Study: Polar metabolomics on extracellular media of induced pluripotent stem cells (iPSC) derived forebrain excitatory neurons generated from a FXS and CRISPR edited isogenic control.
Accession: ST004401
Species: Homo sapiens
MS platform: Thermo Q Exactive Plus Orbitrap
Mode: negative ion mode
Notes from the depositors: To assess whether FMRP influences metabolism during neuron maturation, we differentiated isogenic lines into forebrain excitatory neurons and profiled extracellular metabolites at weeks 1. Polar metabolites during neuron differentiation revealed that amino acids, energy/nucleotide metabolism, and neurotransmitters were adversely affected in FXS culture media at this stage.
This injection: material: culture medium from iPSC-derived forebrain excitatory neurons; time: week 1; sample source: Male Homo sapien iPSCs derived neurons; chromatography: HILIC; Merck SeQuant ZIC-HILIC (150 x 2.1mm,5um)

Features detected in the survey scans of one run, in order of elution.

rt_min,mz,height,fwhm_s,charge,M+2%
9.55,218.104,3.5e4,15,-,-
9.57,193.021,1.3e5,16,-,-
9.57,192.948,7.9e4,9,-,-
9.57,163.039,3.5e4,52,-,-
9.60,118.050,2.6e5,28,-,-
9.60,87.044,2.5e5,107,-,-
9.60,117.074,1.6e5,201,-,-
9.60,193.007,9.6e4,9,-,-
9.60,143.070,5.4e4,81,-,-
9.60,256.031,3.5e4,10,-,-
9.60,638.040,4.8e4,23,-,-
9.62,129.018,1.3e5,29,-,-
9.62,83.013,6.9e4,29,-,-
9.62,191.020,6.7e4,23,-,-
9.62,819.117,6.5e4,19,-,-
9.62,425.035,6.1e4,23,-,-
9.62,167.001,4.2e4,10,-,-
9.62,836.096,3.3e4,12,-,-
9.65,75.007,2.9e5,7,-,-
9.65,193.043,2.6e5,16,-,-
9.65,111.019,2.4e5,15,-,-
9.65,193.121,1.2e5,19,-,-
9.65,193.047,1.2e5,12,-,-
9.65,193.017,6.6e4,12,-,-
9.65,505.212,3.2e4,19,-,-
9.67,73.028,2.1e5,29,-,-
9.67,95.013,2.0e5,13,-,-
9.67,292.961,1.4e5,22,1,-
9.67,605.090,1.2e5,20,1,-
9.67,307.151,9.0e4,13,-,-
9.67,140.011,5.7e4,14,-,-
9.67,76.003,5.5e4,9,-,-
9.67,212.949,5.3e4,25,-,-
9.67,211.046,5.0e4,19,-,-
9.67,637.041,4.9e4,20,-,-
9.67,404.124,4.4e4,25,-,-
9.67,104.024,4.2e4,6,-,-
9.67,411.036,3.7e4,20,-,-
9.68,265.148,3.6e4,26,-,-
9.70,136.051,2.9e5,17,-,-
9.70,619.068,2.3e5,19,1,-
9.70,429.034,2.1e5,16,1,-
9.70,99.008,1.5e5,25,-,-
9.70,450.994,7.4e4,17,-,-
9.70,111.008,7.1e4,28,-,-
9.70,296.013,5.8e4,29,-,-
9.70,119.034,5.7e4,29,-,-
9.70,194.034,5.5e4,10,-,-
9.70,139.006,5.3e4,23,-,-
9.70,413.075,4.1e4,16,-,-
9.70,234.991,3.4e4,16,-,-
9.72,604.094,2.2e5,20,-,-
9.72,132.037,1.4e5,22,-,-
9.72,841.111,1.4e5,20,1,-
9.72,835.094,1.2e5,17,-,-
9.72,411.024,9.8e4,13,1,-
9.72,389.083,6.2e4,16,-,-
9.72,391.050,3.8e4,26,1,-
9.74,95.013,2.2e5,10,-,-
9.74,89.013,8.6e4,12,-,-
9.74,311.169,7.4e4,24,-,-
9.74,224.094,6.2e4,3,-,-
9.74,193.007,6.1e4,12,-,-
9.74,143.035,5.4e4,10,-,-
9.74,330.095,5.0e4,12,1,-
9.74,149.035,4.3e4,15,-,-
9.74,239.068,3.3e4,20,-,-
9.77,74.023,2.4e5,23,-,-
9.77,297.009,2.0e5,29,-,-
9.77,87.007,1.9e5,4,-,-
9.77,104.006,5.6e4,19,-,-
9.77,137.071,3.3e4,9,-,-
9.79,182.996,1.4e5,13,-,-
9.79,374.987,8.4e4,29,-,-
9.79,108.032,5.4e4,7,-,-
9.79,135.019,4.9e4,57,-,-
9.79,697.205,3.8e4,23,1,-
9.79,102.018,3.2e4,23,-,-
9.82,223.073,4.5e4,19,-,-
9.82,126.019,4.0e4,7,-,-
9.82,180.077,3.9e4,23,-,-
9.82,135.038,3.5e4,7,-,-
9.84,115.002,3.0e5,17,-,-
9.84,193.048,9.0e4,16,-,-
9.86,108.019,2.4e5,29,-,-
9.86,94.003,1.7e5,6,-,-
9.86,117.020,1.1e5,28,-,-
9.86,134.071,9.7e4,28,-,-
9.86,96.055,7.6e4,45,-,-
9.86,104.024,7.0e4,7,-,-
9.86,98.035,6.9e4,17,-,-
9.86,76.003,6.5e4,4,-,-
9.86,115.014,6.0e4,12,-,-
9.86,118.004,5.8e4,22,-,-
9.86,137.046,5.0e4,20,-,-
9.86,218.068,4.8e4,26,-,-
9.86,84.019,4.6e4,9,-,-
9.86,100.003,4.3e4,17,-,-
9.86,123.030,4.2e4,9,-,-
9.86,201.089,4.2e4,9,-,-
